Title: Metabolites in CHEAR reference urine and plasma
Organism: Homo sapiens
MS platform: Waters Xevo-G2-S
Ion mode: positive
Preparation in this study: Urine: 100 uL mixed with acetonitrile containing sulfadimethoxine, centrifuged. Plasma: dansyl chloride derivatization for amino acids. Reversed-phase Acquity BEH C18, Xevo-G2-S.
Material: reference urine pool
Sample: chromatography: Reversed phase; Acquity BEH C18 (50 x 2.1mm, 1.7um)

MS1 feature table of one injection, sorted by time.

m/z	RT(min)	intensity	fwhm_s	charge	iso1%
130.065	4.85	1.0e3	18	-	-
311.994	4.85	7.2e2	5	-	-
223.014	4.86	7.8e2	10	-	-
139.984	4.86	6.5e2	8	-	-
112.021	4.86	5.1e2	9	-	-
453.051	4.86	4.9e2	11	-	-
452.052	4.88	6.4e2	7	-	-
464.209	4.88	6.4e2	9	-	-
292.017	4.88	5.6e2	10	-	-
144.102	4.88	5.4e2	10	-	-
236.941	4.88	5.1e2	9	-	-
238.047	4.90	9.7e2	6	-	-
239.064	4.90	8.6e2	10	-	-
476.178	4.90	6.3e2	10	-	-
187.034	4.90	5.1e2	10	-	-
453.073	4.90	4.9e2	7	-	-
122.545	4.91	8.8e2	5	-	-
170.088	4.91	7.3e2	10	-	-
238.059	4.91	5.1e2	12	-	-
236.073	4.93	1.0e3	6	-	-
413.094	4.93	1.0e3	6	-	-
186.955	4.93	8.5e2	21	-	-
186.090	4.93	8.3e2	7	-	-
254.055	4.95	9.0e2	5	-	-
321.064	4.96	1.3e3	4	-	-
403.126	4.96	1.2e3	8	-	-
406.102	4.96	1.1e3	4	-	-
122.549	4.99	1.3e3	11	-	-
239.059	4.99	1.2e3	11	-	-
502.133	4.99	7.8e2	7	-	-
409.099	5.00	1.5e3	4	-	-
427.097	5.00	1.3e3	9	-	-
401.114	5.00	1.3e3	6	-	-
194.113	5.00	1.0e3	8	-	-
502.087	5.00	6.8e2	7	-	-
143.053	5.00	3.4e2	11	-	-
308.080	5.02	1.3e3	5	-	-
169.087	5.02	8.6e2	7	-	-
388.120	5.02	8.0e2	12	-	-
174.953	5.02	3.9e2	16	-	-
523.071	5.04	3.7e2	12	-	-
501.171	5.04	3.7e2	7	-	-
137.994	5.05	1.5e3	11	-	-
475.061	5.05	1.2e3	9	-	-
428.122	5.05	1.1e3	11	-	-
565.258	5.05	1.1e3	9	-	-
194.122	5.05	9.1e2	13	-	-
139.989	5.05	8.7e2	19	-	-
297.031	5.05	8.0e2	8	-	-
466.150	5.05	6.0e2	7	-	-
486.124	5.05	5.2e2	6	-	-
428.101	5.05	4.7e2	7	-	-
457.208	5.05	3.4e2	8	-	-
236.068	5.07	1.2e3	12	-	-
275.049	5.07	1.1e3	13	-	-
186.536	5.07	9.8e2	14	-	-
229.127	5.07	7.8e2	8	-	-
141.955	5.07	7.2e2	6	-	-
372.056	5.07	6.7e2	7	-	-
541.254	5.07	6.4e2	4	-	-
288.923	5.07	4.4e2	8	-	-
110.020	5.09	1.1e3	29	-	-
223.016	5.09	7.3e2	10	-	-
399.032	5.09	5.4e2	9	-	-
539.051	5.10	6.8e2	8	-	-
523.121	5.10	3.9e2	11	-	-
429.058	5.10	3.5e2	9	-	-
452.067	5.12	1.1e3	33	-	-
186.962	5.12	6.3e2	8	-	-
156.041	5.12	3.4e2	6	-	-
523.096	5.14	8.4e2	5	-	-
547.087	5.14	6.7e2	7	-	-
130.061	5.14	6.1e2	11	-	-
327.979	5.14	5.8e2	16	-	-
102.536	5.14	5.1e2	7	-	-
143.997	5.14	2.7e2	9	-	-
226.086	5.16	1.5e3	6	-	-
429.146	5.16	1.4e3	3	-	-
312.003	5.16	1.3e3	13	-	-
139.987	5.16	8.0e2	7	-	-
350.979	5.16	7.3e2	10	-	-
98.985	5.16	6.6e2	14	-	-
194.521	5.16	3.7e2	8	-	-
399.014	5.16	3.6e2	12	-	-
428.142	5.17	7.7e2	8	-	-
223.011	5.17	5.6e2	6	-	-
184.988	5.17	5.4e2	8	-	-
174.014	5.19	6.5e2	8	-	-
569.071	5.19	5.9e2	7	-	-
653.150	5.19	5.6e2	9	-	-
239.065	5.21	9.9e2	6	-	-
186.955	5.21	6.7e2	4	-	-
168.015	5.21	4.2e2	12	-	-
156.082	5.22	1.2e3	5	-	-
157.084	5.22	9.5e2	11	-	-
414.150	5.22	5.2e2	12	-	-
348.120	5.24	1.2e3	6	-	-
115.055	5.24	1.2e3	8	-	-
431.154	5.24	1.0e3	7	-	-
238.045	5.24	9.0e2	7	-	-
186.533	5.24	8.6e2	16	-	-
454.153	5.24	8.4e2	10	-	-
452.049	5.24	4.6e2	20	-	-
145.067	5.24	4.5e2	5	-	-
171.104	5.26	1.4e3	12	-	-
172.955	5.26	8.0e2	18	-	-
429.148	5.26	6.0e2	6	-	-
171.098	5.27	1.2e3	12	-	-
81.520	5.27	7.6e2	7	-	-
168.072	5.27	4.8e2	5	-	-
280.093	5.30	1.0e3	17	-	-
139.986	5.30	1.0e3	7	-	-
90.526	5.30	8.0e2	36	-	-
146.060	5.31	9.1e2	37	-	-
239.061	5.31	8.7e2	6	-	-
186.544	5.31	8.6e2	13	-	-
291.026	5.31	5.6e2	18	-	-
502.119	5.33	9.4e2	9	-	-
297.036	5.33	8.6e2	14	-	-
451.080	5.35	6.2e2	7	-	-
98.986	5.35	5.6e2	8	-	-
143.059	5.36	1.3e3	11	-	-
371.154	5.36	1.1e3	6	-	-
413.085	5.36	9.0e2	11	-	-
413.131	5.36	6.5e2	7	-	-
222.018	5.36	6.4e2	13	-	-
280.109	5.36	4.2e2	8	-	-
238.055	5.38	7.7e2	9	-	-
141.983	5.38	6.2e2	37	-	-
467.087	5.38	6.0e2	6	-	-
97.991	5.38	5.4e2	22	-	-
172.960	5.40	9.6e2	10	-	-
259.030	5.40	9.3e2	19	-	-
144.988	5.40	5.9e2	8	-	-
229.134	5.41	1.2e3	10	-	-
452.067	5.41	1.0e3	17	-	-
236.057	5.41	1.0e3	8	-	-
502.109	5.41	8.2e2	7	-	-
288.917	5.41	6.4e2	23	-	-
102.536	5.41	6.1e2	21	-	-
420.145	5.41	4.5e2	17	-	-
427.170	5.41	4.4e2	6	-	-
389.118	5.41	4.4e2	7	-	-
502.128	5.43	6.0e2	10	-	-
168.015	5.43	5.2e2	7	-	-
130.071	5.43	4.9e2	7	-	-
362.106	5.45	1.5e3	5	-	-
178.121	5.45	1.1e3	21	-	-
452.061	5.45	8.9e2	8	-	-
236.051	5.45	8.8e2	13	-	-
169.092	5.45	8.2e2	3	-	-
365.134	5.45	5.4e2	6	-	-
413.074	5.45	5.4e2	6	-	-
364.016	5.45	4.0e2	6	-	-
171.103	5.46	1.2e3	6	-	-
236.064	5.46	1.1e3	7	-	-
503.116	5.46	1.0e3	6	-	-
141.955	5.46	6.5e2	23	-	-
495.062	5.46	5.8e2	14	-	-
297.031	5.46	5.5e2	8	-	-
128.064	5.48	1.1e3	23	-	-
410.134	5.48	1.1e3	5	-	-
364.140	5.48	1.0e3	4	-	-
397.152	5.48	1.0e3	6	-	-
523.067	5.48	6.0e2	8	-	-
292.023	5.48	5.1e2	19	-	-
503.137	5.50	6.2e2	14	-	-
276.054	5.50	4.7e2	6	-	-
541.071	5.50	4.7e2	6	-	-
275.052	5.51	1.3e3	13	-	-
239.057	5.51	1.1e3	5	-	-
468.148	5.51	1.0e3	9	-	-
390.063	5.51	6.8e2	8	-	-
372.052	5.51	5.5e2	9	-	-
539.041	5.53	7.9e2	13	-	-
141.965	5.53	7.7e2	9	-	-
158.005	5.53	6.6e2	9	-	-
288.915	5.53	6.4e2	9	-	-
184.989	5.53	6.3e2	18	-	-
423.107	5.53	5.4e2	18	-	-
519.100	5.55	1.5e3	8	-	-
110.024	5.55	1.4e3	12	-	-
327.984	5.55	5.3e2	7	-	-
220.932	5.55	4.6e2	11	-	-
359.077	5.57	1.1e3	17	-	-
416.096	5.57	9.1e2	7	-	-
413.088	5.57	8.8e2	10	-	-
172.954	5.57	8.4e2	23	-	-
487.094	5.57	7.4e2	9	-	-
143.063	5.57	7.4e2	23	-	-
549.111	5.57	6.9e2	5	-	-
229.156	5.57	6.7e2	8	-	-
236.939	5.57	5.4e2	21	-	-
218.973	5.57	5.0e2	5	-	-
503.090	5.57	4.8e2	7	-	-
226.951	5.57	4.6e2	10	-	-
175.029	5.57	4.5e2	10	-	-
372.089	5.58	7.3e2	8	-	-
337.113	5.58	4.5e2	14	-	-
622.164	5.58	3.5e2	5	-	-
491.045	5.60	1.4e3	11	-	-
511.227	5.60	1.2e3	4	-	-
172.980	5.60	7.7e2	6	-	-
238.050	5.60	7.6e2	11	-	-
290.040	5.60	7.1e2	14	-	-
454.142	5.60	6.6e2	9	-	-
492.028	5.62	1.5e3	18	-	-
236.069	5.62	1.0e3	8	-	-
388.101	5.62	8.5e2	7	-	-
170.101	5.64	1.4e3	8	-	-
523.092	5.64	1.1e3	21	-	-
453.086	5.64	9.5e2	5	-	-
402.107	5.64	8.4e2	11	-	-
310.587	5.64	8.2e2	12	-	-
337.100	5.64	6.8e2	21	-	-
454.107	5.64	5.3e2	9	-	-
501.093	5.66	1.2e3	10	-	-
620.137	5.66	1.2e3	8	1	63
541.052	5.66	1.2e3	6	-	-
384.100	5.66	1.0e3	9	-	-
251.049	5.66	1.0e3	9	-	-
505.059	5.66	9.7e2	5	-	-
638.173	5.66	9.4e2	16	-	-
439.105	5.66	8.2e2	7	-	-
169.084	5.66	8.1e2	7	-	-
638.146	5.66	6.5e2	9	-	-
156.079	5.66	6.5e2	21	-	-
537.035	5.66	6.3e2	17	-	-
507.058	5.66	5.7e2	9	-	-
492.011	5.66	3.4e2	14	-	-
301.079	5.67	7.8e2	9	-	-
363.124	5.67	7.0e2	9	-	-
312.015	5.67	6.8e2	8	-	-
539.034	5.67	6.1e2	12	-	-
621.185	5.67	5.9e2	9	-	-
467.151	5.69	1.2e3	7	-	-
423.144	5.69	1.1e3	8	-	-
170.092	5.69	1.0e3	7	-	-
620.197	5.69	6.8e2	13	-	-
622.147	5.69	5.3e2	7	-	-
541.080	5.69	4.8e2	11	-	-
268.021	5.69	4.2e2	11	-	-
234.059	5.71	8.2e2	6	-	-
363.117	5.71	5.3e2	8	-	-
405.166	5.71	4.7e2	6	-	-
390.071	5.71	3.4e2	9	-	-
130.065	5.72	1.2e3	14	-	-
146.059	5.72	9.6e2	10	-	-
345.113	5.72	7.7e2	10	-	-
310.583	5.72	6.5e2	11	-	-
585.041	5.72	5.8e2	29	-	-
171.152	5.72	4.1e2	10	-	-
502.106	5.72	4.1e2	7	-	-
297.037	5.72	3.8e2	11	-	-
571.051	5.74	1.2e3	9	-	-
541.043	5.74	1.1e3	11	-	-
559.018	5.74	1.1e3	9	-	-
271.039	5.74	1.0e3	12	-	-
172.977	5.74	9.7e2	10	-	-
365.158	5.74	8.2e2	4	-	-
529.013	5.74	7.6e2	9	-	-
522.077	5.74	7.5e2	10	-	-
517.067	5.74	6.6e2	17	-	-
494.021	5.74	5.4e2	12	-	-
573.021	5.74	4.2e2	9	-	-
573.040	5.76	1.1e3	7	-	-
239.062	5.76	9.6e2	25	-	-
638.162	5.76	7.4e2	20	-	-
359.065	5.76	7.3e2	10	-	-
493.035	5.76	7.2e2	10	-	-
259.023	5.76	6.9e2	8	-	-
620.188	5.76	6.6e2	6	-	-
144.982	5.76	6.2e2	10	-	-
520.108	5.76	5.9e2	6	-	-
292.013	5.76	5.5e2	11	-	-
102.535	5.76	5.3e2	9	-	-
521.103	5.76	5.0e2	6	-	-
123.046	5.76	3.5e2	9	-	-
560.051	5.77	1.2e3	11	-	-
621.162	5.77	9.2e2	9	-	-
487.081	5.77	8.0e2	7	-	-
170.072	5.77	7.6e2	39	-	-
184.988	5.77	7.5e2	7	-	-
372.072	5.77	7.4e2	11	-	-
278.028	5.77	7.2e2	7	-	-
521.053	5.77	6.7e2	10	-	-
529.033	5.77	6.0e2	9	-	-
236.941	5.77	5.9e2	9	-	-
408.069	5.77	3.9e2	7	-	-
558.081	5.79	1.4e3	12	-	-
288.922	5.79	1.1e3	10	-	-
530.026	5.79	9.9e2	12	-	-
186.957	5.79	8.2e2	23	-	-
171.070	5.79	6.5e2	17	-	-
107.061	5.79	4.1e2	10	-	-
141.960	5.81	9.4e2	55	-	-
436.223	5.81	7.8e2	5	-	-
223.015	5.81	7.3e2	20	-	-
218.982	5.81	6.5e2	12	-	-
437.093	5.81	4.8e2	4	-	-
156.042	5.81	3.7e2	7	-	-
388.134	5.82	1.4e3	4	-	-
143.058	5.82	1.0e3	22	-	-
289.025	5.82	9.4e2	11	-	-
560.036	5.82	8.2e2	13	-	-
141.955	5.82	7.0e2	9	-	-
90.525	5.82	6.9e2	9	-	-
144.977	5.82	6.4e2	6	-	-
402.085	5.82	5.1e2	6	-	-
534.174	5.84	1.4e3	3	-	-
521.078	5.84	1.1e3	6	-	-
372.065	5.84	7.9e2	6	-	-
288.911	5.84	6.3e2	22	-	-
218.975	5.84	6.3e2	12	-	-
170.061	5.84	5.0e2	10	-	-
413.106	5.84	3.6e2	8	-	-
437.104	5.86	1.1e3	7	-	-
254.063	5.86	8.1e2	7	-	-
359.072	5.86	7.9e2	9	-	-
280.084	5.86	7.3e2	10	-	-
139.982	5.86	6.5e2	13	-	-
573.027	5.86	6.1e2	6	-	-
220.934	5.86	6.0e2	11	-	-
413.096	5.86	5.8e2	11	-	-
528.997	5.86	5.3e2	13	-	-
439.090	5.86	3.9e2	11	-	-
110.522	5.86	3.6e2	5	-	-
423.089	5.87	1.5e3	7	-	-
211.124	5.87	1.4e3	6	-	-
222.021	5.87	9.6e2	19	-	-
104.104	5.87	9.1e2	6	-	-
133.064	5.87	6.6e2	7	-	-
188.069	5.89	7.7e2	6	-	-
423.108	5.89	6.5e2	6	-	-
255.945	5.89	6.3e2	8	-	-
532.001	5.89	6.1e2	27	-	-
226.953	5.89	5.9e2	9	-	-
561.057	5.89	4.4e2	10	-	-
545.037	5.89	3.3e2	8	-	-
81.522	5.91	1.1e3	19	-	-
312.008	5.91	5.8e2	7	-	-
140.065	5.91	5.4e2	5	-	-
174.092	5.91	5.1e2	9	-	-
127.054	5.93	1.5e3	4	-	-
423.095	5.93	9.7e2	7	-	-
541.055	5.93	9.7e2	5	-	-
126.050	5.93	8.6e2	5	-	-
519.093	5.93	8.3e2	5	-	-
543.036	5.93	8.2e2	20	-	-
167.070	5.93	7.8e2	6	-	-
569.078	5.93	3.9e2	14	-	-
172.949	5.93	3.1e2	7	-	-
265.101	5.95	1.0e3	11	-	-
172.959	5.95	9.6e2	5	-	-
517.059	5.95	8.4e2	6	-	-
529.025	5.95	7.4e2	7	-	-
139.018	5.95	5.9e2	19	-	-
234.063	5.95	4.9e2	6	-	-
271.028	5.96	1.5e3	4	-	-
541.035	5.96	1.4e3	9	-	-
184.980	5.96	4.5e2	8	-	-
178.123	5.98	1.2e3	19	-	-
509.996	5.98	8.3e2	32	-	-
423.081	5.98	8.2e2	10	-	-
236.075	5.98	8.1e2	15	-	-
297.034	5.98	4.7e2	6	-	-
237.069	5.98	4.3e2	12	-	-
172.985	5.98	3.9e2	12	-	-
122.542	6.00	1.3e3	12	-	-
236.062	6.00	1.0e3	6	-	-
567.022	6.00	9.5e2	6	-	-
272.033	6.00	6.8e2	6	-	-
620.144	6.00	6.3e2	5	-	-
373.109	6.01	1.1e3	8	-	-
172.974	6.01	8.8e2	11	-	-
211.115	6.01	8.2e2	7	-	-
146.059	6.01	6.0e2	7	-	-
301.066	6.01	6.0e2	12	-	-
511.984	6.01	5.2e2	10	-	-
278.892	6.01	4.7e2	11	-	-
174.960	6.01	4.6e2	7	-	-
141.959	6.03	1.4e3	56	-	-
439.094	6.03	1.3e3	13	-	-
271.015	6.03	8.1e2	16	-	-
133.061	6.03	5.5e2	7	-	-
288.917	6.05	1.4e3	10	-	-
559.038	6.05	8.9e2	5	-	-
156.077	6.05	6.7e2	26	-	-
187.036	6.05	4.9e2	6	-	-
530.011	6.07	1.4e3	9	-	-
337.106	6.07	8.8e2	21	-	-
359.073	6.07	5.1e2	22	-	-
111.025	6.08	1.2e3	5	-	-
506.124	6.08	7.2e2	3	-	-
155.071	6.08	6.3e2	10	-	-
364.017	6.08	5.9e2	5	-	-
288.924	6.10	1.1e3	18	-	-
501.116	6.10	1.0e3	9	-	-
172.955	6.10	1.0e3	17	-	-
186.957	6.10	8.4e2	13	-	-
